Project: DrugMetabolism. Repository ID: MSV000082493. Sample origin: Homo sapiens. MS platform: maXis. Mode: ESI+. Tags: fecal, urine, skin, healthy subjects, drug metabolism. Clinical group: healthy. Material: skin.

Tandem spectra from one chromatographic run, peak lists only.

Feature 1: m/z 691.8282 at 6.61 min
233.172: 855 / 215.146: 399 / 186.122: 624 / 175.130: 820 / 166.123: 483
157.118: 490 / 117.086: 1000 / 115.070: 554 / 108.080: 682 / 99.075: 469

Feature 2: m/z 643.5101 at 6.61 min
643.513: 1000 / 641.492: 102 / 640.555: 25 / 640.467: 19 / 434.793: 20
359.232: 14 / 332.342: 16 / 326.216: 16 / 278.187: 23 / 133.081: 26

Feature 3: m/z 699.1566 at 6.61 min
697.553: 323 / 467.310: 572 / 438.286: 541 / 408.261: 315 / 305.875: 312
247.828: 479 / 228.820: 343 / 186.122: 380 / 117.085: 1000 / 115.071: 397

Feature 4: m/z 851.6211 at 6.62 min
291.214: 511 / 233.172: 1000 / 204.150: 402 / 175.129: 917 / 157.120: 370
137.103: 432 / 117.086: 573 / 115.069: 353 / 108.081: 418 / 99.075: 516

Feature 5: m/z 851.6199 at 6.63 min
291.216: 545 / 262.197: 436 / 233.173: 840 / 204.154: 447 / 175.131: 1000
166.126: 321 / 157.117: 326 / 137.103: 448 / 117.085: 648 / 108.081: 387

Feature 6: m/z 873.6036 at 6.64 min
873.601: 1000 / 872.091: 67 / 871.624: 65 / 871.124: 54 / 870.634: 46
679.460: 29 / 331.223: 30 / 186.118: 59 / 185.112: 28 / 175.127: 32

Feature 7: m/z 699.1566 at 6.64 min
697.562: 587 / 525.354: 534 / 467.311: 1000 / 447.294: 702 / 409.272: 813
389.253: 543 / 380.247: 524 / 206.136: 611 / 175.130: 885 / 117.087: 875

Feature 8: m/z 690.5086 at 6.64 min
233.174: 557 / 215.145: 467 / 195.801: 424 / 186.121: 670 / 175.130: 1000
166.124: 783 / 157.119: 422 / 137.102: 761 / 117.085: 916 / 108.080: 683

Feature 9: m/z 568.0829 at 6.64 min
566.482: 168 / 486.393: 210 / 485.377: 661 / 233.171: 325 / 175.128: 555
166.125: 366 / 137.102: 418 / 117.087: 1000 / 115.069: 238 / 108.080: 364

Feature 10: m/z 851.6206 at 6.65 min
291.215: 388 / 262.193: 347 / 233.173: 1000 / 175.130: 881 / 157.118: 356
137.103: 371 / 117.086: 793 / 115.071: 372 / 108.080: 433 / 101.090: 311

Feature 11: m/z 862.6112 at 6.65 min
859.583: 657 / 859.086: 1000 / 858.580: 866 / 737.496: 522 / 273.183: 675
244.163: 634 / 233.175: 522 / 186.120: 650 / 175.131: 730 / 117.086: 574

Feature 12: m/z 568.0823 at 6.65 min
485.383: 708 / 233.172: 492 / 175.130: 836 / 166.125: 204 / 137.103: 399
117.086: 723 / 115.070: 238 / 108.079: 1000 / 99.074: 207 / 87.035: 201

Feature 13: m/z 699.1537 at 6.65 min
695.550: 359 / 525.353: 390 / 467.305: 407 / 447.302: 427 / 409.762: 366
247.827: 580 / 233.175: 637 / 175.130: 688 / 117.086: 1000 / 108.081: 349

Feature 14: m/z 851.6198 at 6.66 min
291.216: 625 / 262.194: 527 / 233.173: 1000 / 204.152: 551 / 175.130: 972
157.118: 343 / 137.102: 383 / 117.086: 720 / 115.070: 351 / 108.081: 382

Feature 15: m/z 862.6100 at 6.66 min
859.579: 722 / 859.085: 1000 / 858.580: 681 / 302.205: 608 / 273.185: 631
215.142: 595 / 186.121: 780 / 175.130: 599 / 117.086: 660 / 115.070: 647

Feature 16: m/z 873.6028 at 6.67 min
873.602: 1000 / 871.625: 77 / 871.120: 73 / 870.627: 25 / 737.498: 22
563.371: 15 / 505.331: 16 / 447.290: 21 / 244.166: 19 / 175.131: 17

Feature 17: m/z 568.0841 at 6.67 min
485.381: 667 / 233.172: 351 / 195.147: 253 / 175.131: 796 / 166.124: 317
137.104: 257 / 117.085: 1000 / 115.071: 273 / 108.080: 718 / 87.038: 310

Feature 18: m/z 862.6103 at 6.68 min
859.079: 1000 / 858.578: 532 / 331.227: 568 / 302.206: 697 / 273.185: 669
244.163: 815 / 215.144: 687 / 186.121: 842 / 175.129: 581 / 117.085: 701

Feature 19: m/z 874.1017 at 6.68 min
874.104: 1000 / 872.593: 298 / 872.128: 52 / 871.622: 73 / 871.123: 74
870.626: 21 / 737.515: 19 / 679.460: 19 / 621.414: 20 / 117.086: 22

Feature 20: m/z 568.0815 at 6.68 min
485.379: 359 / 233.173: 376 / 175.129: 660 / 166.124: 337 / 157.118: 167
137.103: 624 / 117.086: 1000 / 115.071: 402 / 108.081: 779 / 99.075: 215

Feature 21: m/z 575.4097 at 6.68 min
215.144: 392 / 196.136: 388 / 195.803: 386 / 195.144: 396 / 175.132: 1000
166.125: 656 / 157.119: 420 / 137.102: 597 / 117.085: 828 / 108.081: 970

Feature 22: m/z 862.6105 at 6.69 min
859.081: 929 / 858.576: 749 / 331.229: 634 / 302.206: 700 / 273.186: 940
244.164: 875 / 215.143: 829 / 186.121: 1000 / 175.130: 707 / 117.086: 919

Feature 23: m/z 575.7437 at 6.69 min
447.289: 500 / 233.170: 448 / 215.146: 637 / 195.800: 344 / 186.123: 318
175.129: 559 / 137.105: 637 / 117.087: 849 / 115.070: 309 / 108.080: 1000

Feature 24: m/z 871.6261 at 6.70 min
871.626: 1000 / 870.119: 505 / 737.508: 316 / 679.462: 431 / 621.425: 401
505.338: 499 / 215.139: 290 / 186.121: 758 / 175.129: 429 / 99.074: 301

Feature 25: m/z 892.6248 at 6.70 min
890.667: 469 / 889.657: 1000 / 447.293: 454 / 331.229: 668 / 302.210: 563
273.184: 648 / 233.173: 784 / 215.143: 534 / 186.121: 583 / 175.131: 697

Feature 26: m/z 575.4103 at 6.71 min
412.362: 298 / 389.252: 317 / 233.174: 418 / 215.145: 380 / 186.122: 411
175.130: 654 / 166.125: 553 / 137.103: 950 / 117.086: 643 / 108.081: 1000

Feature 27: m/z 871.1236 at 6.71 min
871.128: 1000 / 868.652: 137 / 737.515: 134 / 679.462: 129 / 621.413: 163
563.378: 124 / 505.339: 144 / 273.185: 143 / 186.121: 196 / 175.129: 230

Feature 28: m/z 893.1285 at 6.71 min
889.664: 1000 / 737.499: 396 / 679.455: 424 / 360.248: 403 / 302.205: 566
273.188: 552 / 244.162: 648 / 215.145: 432 / 186.120: 661 / 175.130: 599

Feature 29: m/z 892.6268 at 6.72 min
890.664: 590 / 889.656: 961 / 621.412: 632 / 331.228: 997 / 302.204: 873
273.188: 1000 / 244.162: 942 / 233.173: 667 / 186.121: 776 / 175.129: 949

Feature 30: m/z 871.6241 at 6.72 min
871.627: 1000 / 853.587: 195 / 795.543: 179 / 737.502: 208 / 679.461: 278
563.376: 216 / 273.183: 237 / 186.124: 223 / 175.130: 197 / 117.087: 309

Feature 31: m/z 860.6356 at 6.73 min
859.079: 587 / 563.375: 549 / 505.336: 591 / 302.207: 680 / 273.186: 1000
244.165: 782 / 215.143: 746 / 186.122: 836 / 175.129: 728 / 117.086: 583

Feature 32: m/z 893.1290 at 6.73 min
737.498: 614 / 360.247: 555 / 331.227: 615 / 302.206: 1000 / 273.186: 830
244.165: 958 / 233.172: 601 / 215.144: 652 / 175.129: 539 / 117.086: 550

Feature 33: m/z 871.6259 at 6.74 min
871.629: 1000 / 795.541: 203 / 737.496: 172 / 679.463: 205 / 621.415: 358
563.372: 220 / 505.335: 247 / 447.291: 222 / 233.171: 172 / 186.122: 188

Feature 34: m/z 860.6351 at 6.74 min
621.417: 698 / 563.376: 719 / 505.336: 723 / 447.292: 692 / 302.206: 656
273.185: 1000 / 244.164: 887 / 215.143: 660 / 186.121: 986 / 175.130: 741

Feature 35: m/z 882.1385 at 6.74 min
880.582: 363 / 407.300: 354 / 349.261: 334 / 291.212: 526 / 262.197: 433
233.173: 1000 / 175.129: 912 / 137.102: 416 / 117.085: 591 / 108.080: 473

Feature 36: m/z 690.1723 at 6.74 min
233.172: 601 / 215.149: 407 / 175.130: 952 / 166.124: 508 / 157.120: 385
137.102: 652 / 117.086: 779 / 115.072: 385 / 108.080: 1000 / 99.074: 385

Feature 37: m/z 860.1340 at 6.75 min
563.376: 429 / 505.336: 464 / 331.229: 475 / 302.207: 654 / 273.185: 915
244.164: 1000 / 215.143: 860 / 186.121: 665 / 175.131: 558 / 117.086: 588

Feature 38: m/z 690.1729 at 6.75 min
447.289: 421 / 233.174: 556 / 215.145: 485 / 195.144: 403 / 186.121: 484
175.130: 859 / 166.125: 710 / 137.102: 757 / 117.087: 1000 / 108.081: 648

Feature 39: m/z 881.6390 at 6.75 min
349.256: 391 / 291.216: 476 / 262.193: 367 / 233.174: 826 / 204.150: 492
175.129: 1000 / 157.118: 330 / 117.086: 497 / 115.070: 330 / 108.081: 358

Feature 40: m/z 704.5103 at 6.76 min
702.560: 401 / 701.555: 1000 / 365.138: 987 / 291.216: 267 / 290.158: 210
233.174: 316 / 175.129: 640 / 157.119: 319 / 117.086: 872 / 108.080: 267

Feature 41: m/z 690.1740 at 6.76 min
505.336: 347 / 447.293: 342 / 233.172: 566 / 215.146: 339 / 175.130: 769
166.125: 427 / 137.102: 585 / 117.086: 1000 / 115.070: 390 / 108.080: 783

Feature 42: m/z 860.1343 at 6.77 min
679.461: 510 / 621.419: 540 / 447.292: 509 / 302.207: 680 / 273.185: 1000
244.163: 811 / 215.143: 747 / 186.121: 889 / 175.131: 769 / 117.086: 569

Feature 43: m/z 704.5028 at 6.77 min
702.555: 499 / 701.550: 1000 / 365.135: 731 / 291.215: 206 / 233.172: 443
193.770: 163 / 175.128: 307 / 137.101: 162 / 117.086: 552 / 99.075: 220

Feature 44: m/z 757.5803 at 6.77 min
757.579: 1000 / 679.474: 44 / 438.288: 91 / 409.267: 44 / 248.161: 51
233.173: 78 / 227.202: 69 / 215.145: 54 / 175.128: 95 / 117.087: 94

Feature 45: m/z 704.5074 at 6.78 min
702.552: 588 / 701.553: 1000 / 365.135: 825 / 291.215: 138 / 283.265: 125
175.128: 161 / 166.123: 175 / 137.104: 218 / 117.086: 252 / 115.070: 148

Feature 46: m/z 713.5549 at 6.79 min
713.552: 1000 / 711.573: 129 / 711.475: 69 / 711.134: 56 / 679.460: 77
563.371: 57 / 233.173: 89 / 186.121: 54 / 175.130: 90 / 117.086: 83

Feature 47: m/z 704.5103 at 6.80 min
702.558: 622 / 701.555: 1000 / 366.141: 120 / 365.134: 649 / 261.136: 118
233.172: 199 / 227.197: 196 / 193.771: 178 / 175.130: 391 / 117.086: 310

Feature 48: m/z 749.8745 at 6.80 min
621.419: 363 / 291.213: 453 / 233.174: 484 / 227.198: 932 / 175.129: 496
166.126: 453 / 137.101: 370 / 117.086: 1000 / 108.080: 552 / 87.039: 733

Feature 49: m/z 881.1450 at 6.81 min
291.216: 491 / 262.197: 493 / 233.174: 701 / 204.153: 249 / 195.147: 241
175.129: 1000 / 117.086: 568 / 115.071: 293 / 108.081: 365 / 99.076: 305

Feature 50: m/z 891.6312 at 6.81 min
889.098: 620 / 888.606: 583 / 888.099: 1000 / 887.631: 749 / 355.068: 615
302.206: 706 / 273.185: 591 / 185.114: 582 / 175.130: 651 / 117.085: 591

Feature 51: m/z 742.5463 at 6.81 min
661.484: 228 / 349.255: 133 / 291.218: 171 / 233.171: 190 / 175.132: 692
166.124: 236 / 117.087: 1000 / 115.069: 345 / 108.080: 420 / 87.038: 134

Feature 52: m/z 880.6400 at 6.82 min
291.217: 483 / 262.193: 359 / 233.172: 875 / 204.152: 421 / 175.130: 1000
157.119: 467 / 117.085: 633 / 115.070: 421 / 101.091: 352 / 99.075: 382

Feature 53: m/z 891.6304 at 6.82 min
888.609: 516 / 888.105: 1000 / 887.599: 686 / 302.207: 424 / 273.186: 366
233.173: 484 / 215.142: 380 / 186.121: 312 / 175.133: 364 / 117.085: 314

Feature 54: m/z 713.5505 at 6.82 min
713.554: 1000 / 711.575: 175 / 711.133: 81 / 710.465: 83 / 563.380: 82
233.177: 106 / 175.129: 102 / 137.103: 107 / 117.087: 210 / 87.038: 80

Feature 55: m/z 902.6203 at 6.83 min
902.621: 1000 / 900.647: 113 / 900.139: 105 / 899.646: 51 / 795.540: 36
505.328: 35 / 186.119: 53 / 175.134: 42 / 115.071: 34 / 99.077: 34

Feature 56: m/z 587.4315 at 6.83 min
333.200: 200 / 233.175: 695 / 175.129: 521 / 166.124: 234 / 157.118: 286
137.103: 441 / 117.087: 1000 / 115.073: 193 / 108.080: 798 / 99.073: 280

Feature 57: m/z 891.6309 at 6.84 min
888.603: 695 / 888.098: 1000 / 887.599: 740 / 621.424: 536 / 505.333: 458
302.206: 431 / 244.163: 553 / 233.171: 448 / 175.132: 604 / 117.085: 521

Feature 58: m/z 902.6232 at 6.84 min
902.620: 1000 / 900.652: 128 / 900.143: 75 / 899.650: 36 / 679.461: 26
621.414: 27 / 563.376: 41 / 447.305: 30 / 186.121: 67 / 99.077: 32

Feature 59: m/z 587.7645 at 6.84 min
233.173: 336 / 195.147: 222 / 175.130: 582 / 166.124: 194 / 137.101: 326
117.086: 1000 / 115.070: 169 / 108.080: 724 / 99.075: 212 / 87.038: 260

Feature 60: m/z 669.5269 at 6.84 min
669.527: 1000 / 667.514: 55 / 365.136: 51 / 325.200: 27 / 291.208: 18
284.255: 17 / 268.164: 18 / 233.181: 19 / 186.123: 26 / 169.107: 21

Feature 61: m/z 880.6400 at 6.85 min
291.216: 553 / 262.194: 482 / 233.173: 973 / 175.130: 1000 / 157.119: 343
117.086: 643 / 115.069: 396 / 108.080: 354 / 101.090: 304 / 99.075: 355

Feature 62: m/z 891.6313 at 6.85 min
888.606: 490 / 888.099: 1000 / 887.598: 550 / 679.452: 320 / 621.420: 341
563.379: 308 / 447.295: 380 / 389.257: 321 / 186.121: 416 / 175.130: 465

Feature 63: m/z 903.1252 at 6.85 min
903.126: 1000 / 901.613: 294 / 901.142: 38 / 900.640: 65 / 900.148: 90
899.660: 30 / 679.458: 26 / 447.297: 27 / 331.220: 27 / 233.171: 29

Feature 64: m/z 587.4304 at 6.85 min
291.216: 190 / 233.173: 386 / 176.131: 179 / 175.128: 1000 / 166.125: 477
157.122: 182 / 137.101: 670 / 117.087: 781 / 115.071: 207 / 108.080: 764

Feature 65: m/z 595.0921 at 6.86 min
291.211: 257 / 244.173: 297 / 233.173: 795 / 215.149: 527 / 175.129: 818
137.101: 533 / 117.085: 1000 / 115.070: 349 / 108.080: 697 / 81.024: 285

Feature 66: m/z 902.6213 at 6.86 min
902.621: 1000 / 900.646: 138 / 900.146: 117 / 899.641: 50 / 899.150: 25
679.457: 30 / 621.415: 22 / 447.291: 20 / 215.144: 28 / 175.129: 31

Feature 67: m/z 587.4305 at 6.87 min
291.217: 126 / 233.173: 438 / 176.134: 168 / 175.130: 752 / 166.125: 385
137.103: 522 / 117.086: 1000 / 115.070: 398 / 108.080: 729 / 99.075: 240

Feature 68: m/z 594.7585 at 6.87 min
447.290: 309 / 244.164: 254 / 233.173: 281 / 195.800: 371 / 175.130: 577
137.104: 365 / 117.085: 1000 / 108.080: 587 / 87.037: 296 / 81.025: 358

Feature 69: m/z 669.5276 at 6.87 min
669.528: 1000 / 667.558: 34 / 667.494: 40 / 667.417: 14 / 666.578: 14
592.499: 15 / 365.136: 27 / 325.201: 14 / 233.150: 24 / 134.104: 15

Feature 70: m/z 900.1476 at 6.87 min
900.144: 1000 / 854.597: 158 / 795.546: 161 / 737.501: 171 / 679.457: 173
621.419: 194 / 563.379: 163 / 244.166: 172 / 233.174: 188 / 186.119: 167

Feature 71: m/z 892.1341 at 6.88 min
888.100: 624 / 447.294: 572 / 302.207: 908 / 273.185: 1000 / 244.164: 883
233.174: 653 / 215.143: 738 / 186.121: 630 / 175.129: 815 / 117.086: 815

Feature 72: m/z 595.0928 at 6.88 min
563.376: 352 / 505.341: 443 / 233.173: 542 / 215.148: 404 / 186.120: 450
175.131: 935 / 166.124: 367 / 137.102: 616 / 117.086: 865 / 108.081: 1000

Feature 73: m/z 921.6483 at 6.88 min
891.625: 763 / 737.499: 1000 / 331.229: 976 / 302.206: 712 / 273.189: 895
244.164: 627 / 215.145: 671 / 186.123: 708 / 175.129: 868 / 117.087: 746

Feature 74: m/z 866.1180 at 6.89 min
407.296: 350 / 273.206: 209 / 253.193: 188 / 233.174: 563 / 204.154: 212
175.129: 1000 / 157.119: 268 / 117.086: 507 / 115.070: 333 / 108.080: 222

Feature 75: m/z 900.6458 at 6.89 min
900.647: 1000 / 737.502: 150 / 679.460: 169 / 621.421: 142 / 505.341: 264
389.249: 140 / 233.173: 141 / 186.120: 180 / 175.128: 150 / 117.083: 139

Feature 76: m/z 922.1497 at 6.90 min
853.589: 693 / 737.500: 965 / 679.465: 907 / 621.418: 652 / 563.378: 818
505.331: 738 / 447.294: 958 / 273.186: 933 / 186.124: 1000 / 175.129: 789

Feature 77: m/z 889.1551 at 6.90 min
887.597: 1000 / 679.458: 786 / 563.374: 837 / 447.295: 783 / 273.184: 800
244.165: 950 / 215.143: 784 / 186.121: 821 / 175.131: 913 / 117.086: 870

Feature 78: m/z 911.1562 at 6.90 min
349.256: 359 / 320.236: 375 / 291.214: 426 / 262.195: 383 / 233.173: 840
204.152: 438 / 175.131: 1000 / 166.125: 286 / 157.121: 549 / 117.086: 650

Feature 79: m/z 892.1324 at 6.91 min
679.457: 613 / 621.417: 525 / 505.335: 542 / 302.207: 874 / 273.186: 1000
244.164: 827 / 215.143: 726 / 186.121: 825 / 175.130: 788 / 117.086: 787

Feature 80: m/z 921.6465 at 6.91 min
563.381: 596 / 505.331: 567 / 360.249: 560 / 302.209: 675 / 273.191: 1000
244.163: 655 / 233.172: 620 / 215.142: 694 / 175.129: 612 / 117.085: 727

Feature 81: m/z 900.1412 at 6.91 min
900.149: 1000 / 853.578: 224 / 795.556: 261 / 737.494: 241 / 679.458: 350
621.423: 315 / 563.375: 238 / 505.332: 319 / 447.290: 346 / 186.126: 292

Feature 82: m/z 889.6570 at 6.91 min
737.499: 813 / 679.461: 774 / 447.294: 728 / 302.207: 1000 / 273.186: 960
244.164: 862 / 215.144: 917 / 186.120: 865 / 175.129: 914 / 117.086: 817

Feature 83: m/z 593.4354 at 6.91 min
563.376: 281 / 447.290: 301 / 244.165: 324 / 233.173: 530 / 195.806: 299
175.131: 672 / 166.125: 607 / 137.102: 539 / 117.086: 944 / 108.081: 1000

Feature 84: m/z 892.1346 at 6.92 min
679.463: 621 / 621.419: 547 / 505.336: 579 / 302.207: 842 / 273.186: 1000
244.163: 928 / 215.143: 823 / 186.120: 675 / 175.130: 707 / 117.086: 914

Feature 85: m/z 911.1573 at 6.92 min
909.602: 464 / 909.105: 317 / 349.257: 354 / 291.213: 534 / 262.193: 543
233.172: 1000 / 204.150: 317 / 175.129: 856 / 137.102: 390 / 117.087: 657

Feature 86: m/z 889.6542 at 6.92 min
679.462: 634 / 621.418: 581 / 505.335: 595 / 447.293: 652 / 302.207: 597
273.187: 750 / 244.164: 1000 / 186.121: 758 / 175.129: 785 / 117.086: 669

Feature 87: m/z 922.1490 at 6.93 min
621.417: 694 / 505.335: 618 / 447.291: 556 / 331.223: 414 / 302.206: 763
273.188: 455 / 244.166: 1000 / 175.128: 678 / 157.121: 545 / 117.085: 616

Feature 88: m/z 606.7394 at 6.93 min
290.154: 172 / 232.112: 168 / 228.202: 370 / 227.199: 1000 / 213.784: 284
203.091: 152 / 193.771: 237 / 175.132: 258 / 117.086: 187 / 108.081: 171

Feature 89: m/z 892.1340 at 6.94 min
679.462: 604 / 621.420: 533 / 331.227: 561 / 302.207: 733 / 273.186: 1000
244.164: 958 / 215.142: 848 / 186.120: 786 / 175.131: 710 / 117.086: 683

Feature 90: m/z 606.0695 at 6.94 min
290.153: 216 / 261.135: 232 / 232.113: 203 / 227.198: 1000 / 203.092: 206
193.770: 224 / 155.076: 269 / 117.086: 224 / 108.080: 215 / 99.074: 191

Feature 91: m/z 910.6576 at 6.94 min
291.216: 666 / 262.192: 485 / 233.173: 930 / 204.152: 373 / 175.129: 1000
166.127: 371 / 157.120: 335 / 137.101: 292 / 117.086: 641 / 115.068: 415

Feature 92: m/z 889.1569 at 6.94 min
737.503: 707 / 679.460: 625 / 621.419: 638 / 302.206: 689 / 273.185: 724
244.164: 1000 / 215.143: 631 / 186.122: 928 / 175.129: 839 / 117.087: 797

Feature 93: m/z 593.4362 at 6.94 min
563.372: 361 / 447.294: 395 / 233.172: 599 / 215.146: 412 / 195.145: 505
175.130: 577 / 166.126: 620 / 137.103: 357 / 117.085: 800 / 108.080: 1000

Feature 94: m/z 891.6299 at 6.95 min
563.378: 507 / 331.229: 599 / 302.207: 799 / 273.185: 993 / 244.164: 952
233.173: 668 / 215.142: 763 / 186.121: 664 / 175.130: 1000 / 117.086: 667

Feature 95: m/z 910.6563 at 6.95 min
909.108: 315 / 291.215: 435 / 262.194: 354 / 233.171: 853 / 175.129: 878
166.123: 350 / 157.118: 407 / 137.104: 312 / 117.085: 1000 / 115.068: 419

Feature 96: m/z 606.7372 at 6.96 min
328.180: 192 / 261.129: 139 / 228.204: 194 / 227.198: 1000 / 213.116: 128
193.772: 294 / 175.130: 185 / 137.101: 156 / 117.089: 302 / 99.075: 125

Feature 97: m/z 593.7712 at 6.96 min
563.375: 425 / 447.292: 416 / 389.250: 367 / 215.146: 369 / 175.129: 709
166.123: 594 / 137.102: 865 / 117.085: 949 / 108.081: 1000 / 99.075: 398

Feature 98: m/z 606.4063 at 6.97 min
233.175: 234 / 232.112: 349 / 228.200: 149 / 227.199: 1000 / 204.090: 153
193.771: 382 / 175.129: 181 / 155.075: 240 / 117.087: 349 / 108.078: 245

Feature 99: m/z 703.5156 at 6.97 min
365.134: 1000 / 283.258: 232 / 233.175: 399 / 175.128: 731 / 166.127: 333
137.103: 300 / 117.085: 888 / 108.080: 590 / 101.092: 312 / 99.075: 221

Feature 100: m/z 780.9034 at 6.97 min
291.218: 218 / 233.171: 392 / 175.130: 804 / 157.119: 271 / 137.102: 265
117.086: 1000 / 115.071: 375 / 108.081: 411 / 99.074: 285 / 87.038: 198

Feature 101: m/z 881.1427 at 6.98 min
291.216: 385 / 262.195: 397 / 233.173: 786 / 204.152: 286 / 175.130: 1000
166.125: 305 / 117.086: 732 / 115.071: 384 / 108.081: 305 / 101.090: 275

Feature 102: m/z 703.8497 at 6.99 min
365.135: 998 / 233.173: 568 / 195.145: 414 / 175.129: 1000 / 166.123: 281
137.105: 279 / 117.086: 700 / 108.081: 748 / 99.075: 349 / 87.038: 267

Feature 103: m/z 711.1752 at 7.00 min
366.139: 337 / 365.136: 1000 / 233.173: 392 / 215.144: 219 / 175.130: 485
157.120: 258 / 137.103: 307 / 117.086: 439 / 115.071: 256 / 108.080: 291

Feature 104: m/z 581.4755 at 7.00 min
581.472: 1000 / 579.666: 35 / 579.460: 60 / 578.660: 103 / 412.359: 60
411.364: 275 / 395.367: 122 / 115.074: 40 / 108.079: 34 / 105.020: 30

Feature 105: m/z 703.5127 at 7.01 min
365.134: 429 / 233.172: 481 / 175.130: 593 / 166.125: 350 / 157.119: 324
137.103: 366 / 117.086: 1000 / 108.081: 486 / 99.076: 235 / 87.038: 198

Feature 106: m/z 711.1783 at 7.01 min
366.137: 332 / 365.134: 1000 / 233.171: 407 / 227.200: 238 / 195.803: 236
175.130: 440 / 166.125: 321 / 137.102: 215 / 117.088: 324 / 115.070: 383

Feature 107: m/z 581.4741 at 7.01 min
581.474: 1000 / 579.653: 52 / 579.489: 56 / 578.654: 89 / 412.371: 37
411.359: 195 / 395.358: 42 / 262.256: 42 / 175.132: 52 / 108.085: 40

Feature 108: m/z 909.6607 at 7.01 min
291.215: 575 / 262.196: 275 / 233.173: 784 / 204.151: 266 / 175.130: 1000
157.121: 322 / 137.103: 458 / 117.086: 819 / 115.071: 294 / 108.080: 387

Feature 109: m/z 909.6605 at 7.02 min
291.219: 521 / 262.195: 560 / 233.172: 1000 / 175.130: 814 / 117.086: 521
115.070: 313 / 108.081: 272 / 101.090: 294 / 99.075: 256 / 87.038: 204

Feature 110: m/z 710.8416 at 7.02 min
707.498: 141 / 366.137: 335 / 365.136: 1000 / 244.166: 184 / 233.170: 163
227.195: 206 / 195.148: 195 / 175.130: 433 / 166.125: 153 / 117.087: 379

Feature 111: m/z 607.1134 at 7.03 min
290.144: 190 / 233.173: 430 / 228.200: 356 / 227.198: 376 / 175.130: 890
137.101: 400 / 117.086: 1000 / 108.080: 320 / 99.077: 225 / 87.037: 192

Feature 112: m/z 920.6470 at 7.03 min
917.626: 363 / 917.120: 998 / 916.621: 1000 / 273.183: 303 / 244.163: 311
215.145: 251 / 214.135: 261 / 186.120: 248 / 117.085: 287 / 99.075: 244

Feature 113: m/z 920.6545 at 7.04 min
918.122: 322 / 917.631: 424 / 917.122: 1000 / 916.616: 615 / 447.298: 364
302.206: 535 / 244.163: 496 / 175.130: 422 / 117.084: 466 / 101.091: 320

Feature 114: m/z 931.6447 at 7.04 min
931.644: 1000 / 929.664: 125 / 929.166: 56 / 928.658: 46 / 737.506: 50
621.421: 34 / 505.333: 29 / 331.228: 37 / 215.150: 32 / 115.069: 33

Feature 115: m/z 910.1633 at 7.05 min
349.256: 338 / 320.238: 300 / 291.214: 650 / 262.193: 472 / 233.174: 930
204.152: 400 / 175.130: 1000 / 166.124: 275 / 137.104: 330 / 117.086: 583

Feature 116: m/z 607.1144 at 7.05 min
291.215: 225 / 233.173: 549 / 227.201: 316 / 175.130: 927 / 166.125: 299
137.102: 730 / 117.085: 1000 / 115.069: 484 / 108.080: 684 / 87.037: 294

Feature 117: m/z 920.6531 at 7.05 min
917.631: 674 / 917.117: 1000 / 916.620: 828 / 679.463: 432 / 302.205: 446
273.187: 377 / 244.165: 471 / 233.173: 433 / 175.129: 600 / 115.071: 351

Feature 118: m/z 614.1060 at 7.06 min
233.169: 404 / 215.154: 422 / 195.806: 413 / 175.129: 909 / 166.126: 817
157.118: 431 / 137.103: 522 / 117.086: 1000 / 108.080: 861 / 87.038: 395
